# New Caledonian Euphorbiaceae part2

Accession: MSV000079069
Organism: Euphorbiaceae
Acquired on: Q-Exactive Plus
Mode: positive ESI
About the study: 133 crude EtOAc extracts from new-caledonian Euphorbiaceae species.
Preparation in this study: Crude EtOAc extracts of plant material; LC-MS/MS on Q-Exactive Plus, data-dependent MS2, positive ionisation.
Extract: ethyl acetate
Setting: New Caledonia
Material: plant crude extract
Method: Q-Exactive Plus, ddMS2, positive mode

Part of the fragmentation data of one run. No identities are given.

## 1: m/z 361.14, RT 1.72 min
>40%: 169.076	164.034	168.068	361.137	192.066. 10-40%: 162.055	316.144	170.080	207.092	148.076	146.060. <10%: 317.146	176.070	208.097.

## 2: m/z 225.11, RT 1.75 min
>40%: 165.007	151.075. 10-40%: 165.091	137.012	167.070	193.086	168.078	162.067	146.996	225.112	155.022. <10%: 210.088	166.008	183.017.

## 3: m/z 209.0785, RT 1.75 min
>40%: 203.938	185.928. 10-40%: 186.927	209.078	185.965	167.954	184.969. <10%: 134.920	174.985	168.916	79.022.

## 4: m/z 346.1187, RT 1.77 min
>40%: 328.108. 10-40%: 198.079	329.111. <10%: 346.119	114.092	199.085	65.035	65.032.

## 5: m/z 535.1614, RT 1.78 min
>40%: 344.102. 10-40%: 164.034	535.162	371.126	342.123	192.066	162.055	146.060. <10%: 345.106	223.087	370.116	315.099	343.131	321.978.

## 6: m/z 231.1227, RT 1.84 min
>40%: 83.086. 10-40%: 111.081	157.086	69.071	57.034	175.096	55.055. <10%: 139.075	231.123	93.070	95.086	55.019	84.089	170.955.

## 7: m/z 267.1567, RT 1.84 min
>40%: 267.157. 10-40%: 144.947	79.022. <10%: 249.147	61.011	142.071	175.109.

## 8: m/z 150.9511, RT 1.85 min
>40%: 61.011. 10-40%: 150.951	120.941	135.928	72.938	105.963	138.951	107.960. <10%: 67.935	128.020	90.948	102.930	109.015	105.917.

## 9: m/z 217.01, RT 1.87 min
>40%: 157.011. 10-40%: 115.095	61.011	114.092. <10%: 139.000	217.014.

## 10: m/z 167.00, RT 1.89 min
>40%: 157.011. 10-40%: 134.920	142.967	139.000	61.011	141.016	79.022. <10%: 143.967	115.964	152.930	149.023	88.953	84.960	120.081.

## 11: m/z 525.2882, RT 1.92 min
>40%: 525.288. <10%: 439.519	220.253	360.971	338.788.

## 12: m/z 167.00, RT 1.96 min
>40%: 157.011. 10-40%: 134.920	142.967	61.011	139.000	141.016	79.022. <10%: 152.930	149.023	115.964	88.953	107.086	143.967	116.909.
